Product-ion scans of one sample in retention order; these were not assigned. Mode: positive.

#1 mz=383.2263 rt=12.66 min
100.075,5.2;109.102,10.5;111.120,7.4;
114.090,8.9;116.973,6.8;122.103,7.5;
132.999,6.7;135.114,6.2;149.134,8.3;
154.993,5.4;157.010,5.7;158.973,6.0;
168.038,6.3;169.033,5.3;170.151,7.0;
170.995,6.4;172.991,5.7;176.986,6.0;
185.008,6.2;187.009,8.7;191.004,5.7;
201.023,7.2;203.024,8.8;209.059,6.6;
217.034,6.0;338.352,7.8;339.349,6.0;
383.225,100.0

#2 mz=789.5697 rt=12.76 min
99.103,5.4;168.104,6.6;177.115,5.2;
184.072,13.7;221.228,4.9;229.195,4.9;
275.157,5.3;275.179,5.5;302.859,5.6;
309.131,5.5;339.024,5.8;347.098,5.2;
357.283,11.1;395.261,14.6;395.344,5.7;
396.047,5.3;396.264,9.8;415.286,7.9;
433.290,5.6;458.275,6.2;486.294,5.8;
489.381,5.1;491.225,5.0;511.162,5.3;
667.435,9.9;787.553,100.0;787.716,5.6;
789.569,96.8

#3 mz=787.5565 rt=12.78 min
95.047,12.6;117.094,12.0;147.067,13.9;
184.073,35.3;197.872,11.8;205.060,18.1;
221.156,12.6;227.176,12.4;261.975,12.4;
270.161,14.2;313.068,14.4;358.273,12.9;
359.279,12.0;395.266,19.0;396.265,16.3;
397.274,21.1;435.095,12.0;438.235,13.1;
440.827,13.3;457.131,13.5;528.787,15.0;
535.031,13.9;542.255,16.8;599.344,13.7;
665.059,12.4;686.498,12.0;771.334,12.6;
787.549,100.0

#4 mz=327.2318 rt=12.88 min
91.056,12.8;121.027,11.3;121.107,14.1;
129.970,15.8;138.986,10.5;143.972,10.9;
160.094,12.8;163.149,11.3;182.078,12.2;
184.997,11.7;187.150,12.6;192.872,12.8;
194.894,11.5;215.890,15.6;220.871,18.5;
228.899,20.3;230.135,11.3;230.871,11.5;
230.888,19.2;233.898,23.5;234.903,11.7;
243.884,16.6;244.886,11.9;247.022,11.1;
275.345,12.4;293.162,11.3;306.133,12.4;
327.231,100.0

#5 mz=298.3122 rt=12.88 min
97.103,4.7;98.110,4.9;100.966,4.8;
102.092,4.8;115.966,11.4;116.109,6.4;
117.963,8.9;119.966,5.0;123.007,5.7;
128.106,5.1;137.092,5.5;144.145,4.9;
147.117,5.3;149.138,5.4;153.161,4.8;
159.900,4.9;169.102,6.9;174.861,7.6;
175.079,5.6;179.118,5.6;185.130,5.2;
192.871,6.5;202.875,6.1;203.919,4.8;
240.866,4.9;254.888,6.2;282.280,4.8;
298.314,100.0

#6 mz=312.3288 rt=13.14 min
100.075,8.2;102.095,8.4;116.110,15.6;
121.105,9.3;130.122,9.6;148.080,10.2;
158.070,9.5;160.094,8.1;165.127,8.2;
168.093,8.9;175.000,8.9;177.017,9.2;
184.989,8.5;197.065,13.8;211.154,8.8;
215.112,8.4;249.191,9.6;256.074,22.7;
258.079,7.9;265.144,10.4;267.138,9.7;
271.201,8.9;273.850,8.4;275.131,8.2;
281.184,9.7;306.129,8.8;310.311,15.9;
312.326,100.0

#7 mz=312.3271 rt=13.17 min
74.038,9.3;98.986,11.3;109.104,8.7;
116.111,10.7;120.880,8.7;129.119,9.0;
133.973,9.8;138.942,9.0;144.137,11.8;
144.997,10.1;145.019,9.5;148.079,10.1;
149.024,11.0;159.998,9.6;162.058,8.8;
167.038,10.5;172.164,10.1;177.044,9.5;
205.086,9.5;221.059,9.9;256.079,14.6;
256.266,13.8;257.271,11.8;280.082,9.0;
284.288,8.8;310.308,25.0;310.352,9.1;
312.330,100.0

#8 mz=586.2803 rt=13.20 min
227.120,4.9;269.105,3.7;271.109,3.5;
286.132,22.2;287.134,5.8;288.149,19.1;
297.125,4.5;299.140,100.0;300.144,21.2;
301.156,53.0;302.160,9.2;584.265,3.7;
586.278,3.0

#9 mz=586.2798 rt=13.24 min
210.087,3.1;213.108,5.0;226.106,3.7;
227.116,5.0;228.115,3.1;229.138,3.2;
254.116,3.0;255.148,3.4;269.103,6.8;
271.109,5.0;272.147,4.1;273.166,3.6;
284.116,3.9;286.130,25.1;287.136,4.3;
288.147,29.1;289.153,4.1;298.132,3.2;
299.139,100.0;300.141,30.7;301.154,58.6;
302.160,15.9;303.158,5.6;571.250,5.0;
584.268,8.0;586.272,3.1

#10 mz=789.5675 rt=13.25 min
137.055,1.3;157.119,1.3;260.782,1.3;
319.701,1.5;321.248,1.5;321.320,1.6;
335.148,1.5;335.224,1.6;345.219,1.5;
347.257,1.3;358.273,2.9;397.275,6.0;
397.377,1.3;398.277,1.9;413.235,1.4;
415.284,5.9;416.292,1.8;434.299,1.5;
461.117,1.3;475.366,1.7;478.300,1.4;
485.798,1.4;517.362,1.3;558.665,1.5;
617.483,1.5;683.770,1.4;787.513,1.6;
789.568,100.0

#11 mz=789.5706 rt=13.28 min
95.086,2.7;101.056,2.8;135.054,2.8;
167.126,2.9;177.120,2.6;343.228,3.1;
349.223,2.6;351.120,3.2;359.299,3.5;
385.325,2.6;397.275,9.0;397.350,2.5;
414.287,2.5;415.287,8.7;416.290,3.8;
429.176,2.6;443.151,2.5;461.215,3.0;
520.301,2.5;533.276,2.5;541.727,3.2;
567.444,2.9;675.336,3.6;689.156,2.6;
716.361,3.0;722.893,3.1;787.534,3.1;
789.569,100.0

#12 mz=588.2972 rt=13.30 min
273.125,3.1;273.160,3.5;288.148,29.4;
289.150,4.6;299.142,8.8;300.143,3.3;
301.157,100.0;302.160,18.9;588.299,5.3

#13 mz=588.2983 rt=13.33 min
273.124,3.3;288.149,32.9;289.151,5.9;
299.139,4.9;301.157,100.0;302.159,17.7;
588.298,5.5

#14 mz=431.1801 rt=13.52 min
135.042,5.8;150.147,6.1;151.076,6.7;
152.082,13.3;152.804,6.2;159.076,6.7;
163.100,6.2;164.084,6.1;165.087,12.7;
173.130,6.1;180.037,6.0;190.094,10.5;
190.770,6.9;191.108,37.7;192.108,12.2;
213.000,5.8;215.091,7.4;228.887,5.8;
269.119,6.0;294.142,5.8;295.165,6.3;
334.416,6.9;339.345,7.0;415.155,7.4;
416.159,9.6;429.318,9.5;429.440,6.4;
431.179,100.0

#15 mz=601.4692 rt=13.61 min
125.934,7.2;144.093,6.9;147.113,6.2;
148.074,6.2;174.051,6.9;178.119,7.2;
190.912,7.2;223.064,6.5;243.848,6.5;
261.144,6.2;271.069,6.3;281.060,7.2;
292.334,8.1;300.696,6.3;305.270,7.8;
311.357,6.7;365.009,6.9;373.239,7.4;
416.230,6.3;431.184,7.8;454.130,6.5;
478.156,8.1;505.476,8.6;525.372,6.6;
553.424,6.9;557.514,7.1;581.113,6.6;
601.466,100.0

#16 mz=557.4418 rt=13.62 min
68.938,4.3;127.040,3.0;140.070,3.3;
176.019,3.3;176.071,3.3;184.885,3.3;
190.896,3.0;192.997,3.1;209.205,3.4;
211.046,2.9;212.235,3.5;245.900,3.2;
287.242,3.2;290.841,3.8;311.276,3.7;
321.230,3.5;384.088,3.3;429.399,3.3;
452.344,3.5;466.132,3.0;466.175,3.5;
526.511,3.5;535.760,3.6;544.839,3.0;
549.596,3.3;555.380,5.6;555.872,3.1;
557.441,100.0

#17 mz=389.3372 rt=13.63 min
125.139,14.8;128.983,13.2;131.093,11.2;
141.070,11.6;141.928,13.2;148.854,14.8;
149.023,100.0;149.075,11.6;150.027,16.8;
171.113,11.4;178.050,10.6;184.891,11.8;
185.892,13.2;215.899,15.4;233.032,11.2;
242.914,13.4;251.089,12.8;255.039,10.8;
309.245,12.4;320.045,13.4;336.316,11.2;
341.190,12.0;352.226,12.6;354.165,11.0;
361.282,11.4;369.191,13.2;387.268,12.0;
389.335,33.7

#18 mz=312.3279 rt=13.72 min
104.033,9.3;105.071,10.7;116.106,21.6;
120.059,9.3;121.070,10.2;123.095,13.4;
137.108,10.2;157.065,9.3;159.082,9.3;
196.119,9.6;200.196,10.9;207.172,10.0;
216.876,11.9;227.186,9.3;231.034,9.4;
231.127,10.0;253.050,12.8;253.091,10.9;
254.136,9.3;255.182,9.4;256.077,26.0;
269.123,9.6;272.141,10.0;272.178,9.3;
278.158,9.8;281.250,10.0;310.311,10.3;
312.325,100.0

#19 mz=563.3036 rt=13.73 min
137.057,10.7;148.074,10.5;176.042,10.5;
183.952,10.8;191.999,12.2;192.123,10.8;
221.233,10.5;225.908,12.4;261.897,11.2;
263.121,10.7;264.031,10.7;300.974,13.4;
327.330,13.4;345.001,11.4;349.025,12.2;
363.027,10.7;401.140,11.4;424.512,11.4;
435.249,22.0;448.653,12.4;461.233,17.7;
462.246,10.5;489.271,13.3;534.258,13.1;
535.303,30.8;560.508,16.2;561.386,10.7;
563.304,100.0

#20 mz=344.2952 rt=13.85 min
83.877,8.1;98.986,7.5;103.051,8.7;
107.048,8.3;119.085,6.9;123.114,8.5;
143.905,8.3;145.893,7.9;158.966,7.1;
163.809,6.9;174.999,8.4;175.103,10.8;
191.955,8.7;244.183,7.9;245.112,7.3;
245.178,7.3;255.070,6.9;265.149,10.3;
273.203,7.7;274.698,9.9;275.238,6.9;
287.248,7.9;297.183,13.0;302.194,6.9;
328.258,12.9;330.270,7.3;342.314,8.3;
344.297,100.0

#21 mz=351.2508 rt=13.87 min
89.001,16.2;109.028,16.5;109.100,17.3;
118.090,18.8;137.129,17.9;137.150,20.8;
144.022,16.5;144.143,22.5;158.158,18.5;
162.066,16.2;165.104,19.9;167.076,20.5;
167.094,24.0;190.048,18.2;196.843,16.5;
198.131,16.2;234.101,22.0;242.874,17.1;
243.069,16.8;247.205,17.6;252.733,16.8;
263.065,22.0;267.173,16.8;284.294,100.0;
284.348,16.5;292.108,17.9;306.274,18.8;
349.176,38.7

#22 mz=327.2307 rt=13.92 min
120.107,6.6;140.982,5.2;159.081,5.5;
174.860,6.0;189.093,6.8;192.090,5.2;
210.109,5.8;210.893,6.1;215.892,7.8;
217.883,9.4;219.884,5.5;220.866,10.6;
227.794,6.3;229.149,5.2;229.899,5.4;
236.103,6.5;238.879,6.3;245.879,5.8;
246.887,7.0;247.249,7.8;255.156,5.0;
256.260,6.6;256.909,5.0;264.185,5.1;
283.140,5.3;285.294,5.0;325.214,22.5;
327.230,100.0

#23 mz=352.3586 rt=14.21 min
91.057,6.3;128.985,6.8;147.120,7.0;
159.126,6.1;161.131,5.9;163.039,6.0;
168.993,5.5;184.172,8.1;207.162,7.0;
214.222,6.4;215.160,6.3;217.071,5.3;
222.025,5.8;228.202,7.5;236.063,7.6;
237.921,6.9;255.909,5.8;262.153,8.8;
263.220,7.0;278.277,5.9;284.300,6.6;
287.180,5.9;287.241,6.0;320.219,5.8;
322.314,7.1;333.163,5.3;337.786,7.7;
352.356,100.0

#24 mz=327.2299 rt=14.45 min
105.077,13.4;116.971,17.4;117.963,12.1;
130.980,11.6;148.180,10.2;158.095,9.9;
167.876,9.7;192.870,16.1;196.113,11.5;
212.880,12.4;215.894,15.5;216.884,12.1;
217.884,10.5;218.892,18.5;222.864,17.5;
228.894,32.1;232.888,12.8;233.892,11.3;
235.892,17.2;238.882,19.1;252.069,10.0;
256.891,18.3;262.888,11.6;263.890,14.7;
284.295,10.2;311.163,14.7;325.207,29.2;
327.232,100.0

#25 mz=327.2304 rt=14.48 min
100.958,7.7;116.975,7.9;125.063,8.3;
130.087,7.3;152.848,7.3;156.189,7.7;
158.192,6.9;158.967,8.1;168.149,6.9;
171.002,7.9;172.088,9.5;180.028,7.3;
201.131,8.8;203.894,9.4;212.879,7.2;
217.889,9.4;220.872,10.4;228.896,11.2;
233.896,10.9;234.899,8.3;235.895,8.4;
240.884,12.0;243.880,8.7;263.892,8.5;
281.903,9.9;301.072,7.0;325.216,21.8;
327.231,100.0

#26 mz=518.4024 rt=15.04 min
60.988,14.6;95.082,19.9;98.928,15.3;
105.071,14.2;107.083,13.8;109.100,16.7;
116.070,26.3;133.100,21.6;161.131,19.9;
189.163,13.6;193.109,17.8;243.214,13.6;
245.236,17.6;301.286,16.3;310.216,14.2;
315.310,16.9;329.331,14.6;367.335,23.3;
368.328,20.8;369.352,20.1;370.364,14.0;
379.294,13.8;386.379,32.6;401.326,36.0;
501.373,25.0;515.342,29.7;516.359,18.0;
518.400,100.0

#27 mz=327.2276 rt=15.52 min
115.965,16.0;116.970,15.7;117.957,9.1;
126.969,7.9;134.141,8.8;192.873,8.8;
193.875,7.8;203.885,7.9;213.157,10.2;
215.891,22.7;217.886,15.9;228.893,12.3;
232.856,13.4;233.898,24.5;235.886,13.1;
238.873,14.3;240.872,11.4;240.892,8.4;
243.178,8.9;243.881,8.8;245.870,17.1;
245.892,10.6;245.923,8.5;251.906,8.1;
253.908,9.3;261.894,14.1;325.216,17.8;
327.227,100.0

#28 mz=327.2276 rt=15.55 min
95.948,10.6;100.957,14.5;115.961,10.4;
125.961,13.0;145.127,13.1;158.961,19.2;
184.101,11.6;192.876,11.4;194.868,11.1;
201.865,10.0;204.857,10.6;210.880,20.8;
212.880,10.9;217.882,10.2;218.883,12.8;
219.884,21.4;220.869,13.5;222.873,10.6;
231.887,15.9;233.896,21.1;240.883,13.1;
243.879,12.6;244.889,10.9;246.899,10.6;
261.110,10.4;261.895,15.9;325.213,22.0;
327.227,100.0

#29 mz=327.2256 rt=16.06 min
105.070,8.3;115.969,14.7;117.067,8.7;
129.968,10.1;135.116,9.6;168.006,8.9;
171.989,9.0;174.900,8.3;181.103,7.9;
186.142,9.0;189.121,9.8;192.873,8.0;
202.133,8.9;204.974,9.9;210.877,13.1;
212.866,7.7;215.143,8.9;220.862,20.6;
228.896,8.9;231.094,9.3;238.874,7.9;
243.881,9.2;251.902,8.2;253.908,8.7;
254.908,11.8;263.895,8.7;325.217,15.9;
327.228,100.0

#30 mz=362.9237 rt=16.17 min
90.975,8.1;90.989,9.3;153.173,7.0;
156.945,8.1;158.963,100.0;163.883,9.8;
166.153,6.8;166.813,7.3;167.998,7.6;
171.112,6.4;182.889,7.0;185.105,7.3;
188.108,7.7;202.048,7.3;204.790,7.5;
226.947,56.8;228.058,7.7;249.216,7.0;
256.212,7.2;273.135,8.3;276.097,7.0;
279.057,6.6;294.930,6.6;314.292,6.6;
324.036,8.1;341.208,7.5;361.306,9.9;
361.342,9.5

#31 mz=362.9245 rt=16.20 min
90.976,10.8;101.966,8.4;124.083,6.7;
126.091,7.3;133.059,7.2;146.916,6.2;
158.809,7.6;158.961,100.0;159.969,11.3;
170.105,7.3;179.963,10.3;182.896,7.6;
202.176,5.9;216.908,5.7;226.237,6.3;
226.949,43.1;228.951,5.9;245.045,6.2;
256.059,7.8;265.017,5.7;278.079,6.0;
315.188,8.9;315.280,6.3;344.292,5.8;
360.289,7.3;360.358,6.8;361.313,8.2;
361.348,5.9

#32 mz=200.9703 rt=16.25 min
77.063,9.4;93.977,9.2;96.937,100.0;
97.939,11.5;98.936,15.5;112.928,16.1;
113.940,16.6;114.945,21.8;115.951,8.7;
117.054,9.9;131.948,10.7;131.974,8.1;
132.954,9.2;135.973,11.3;137.964,29.7;
138.977,9.7;140.959,11.3;141.932,21.2;
144.082,12.0;155.974,28.1;157.980,10.7;
159.946,10.7;160.106,9.2;171.065,9.2;
177.959,10.3;183.093,9.4;184.071,8.2;
185.075,10.3

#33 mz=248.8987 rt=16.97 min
97.974,8.7;100.967,9.1;113.960,14.5;
114.962,14.1;115.958,100.0;132.906,8.8;
133.968,29.3;138.054,9.0;147.902,8.1;
148.088,8.8;167.918,13.4;175.888,8.3;
177.903,8.3;186.921,8.5;189.018,9.8;
192.902,8.3;198.935,8.3;203.936,15.6;
206.922,8.0;210.918,10.7;212.932,8.0;
215.148,9.0;217.868,8.8;219.870,8.0;
225.862,14.9;232.091,8.1;233.893,8.1;
243.904,8.0

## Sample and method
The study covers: Homo sapiens, Rattus norvegicus
Acquired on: maXis
Preparation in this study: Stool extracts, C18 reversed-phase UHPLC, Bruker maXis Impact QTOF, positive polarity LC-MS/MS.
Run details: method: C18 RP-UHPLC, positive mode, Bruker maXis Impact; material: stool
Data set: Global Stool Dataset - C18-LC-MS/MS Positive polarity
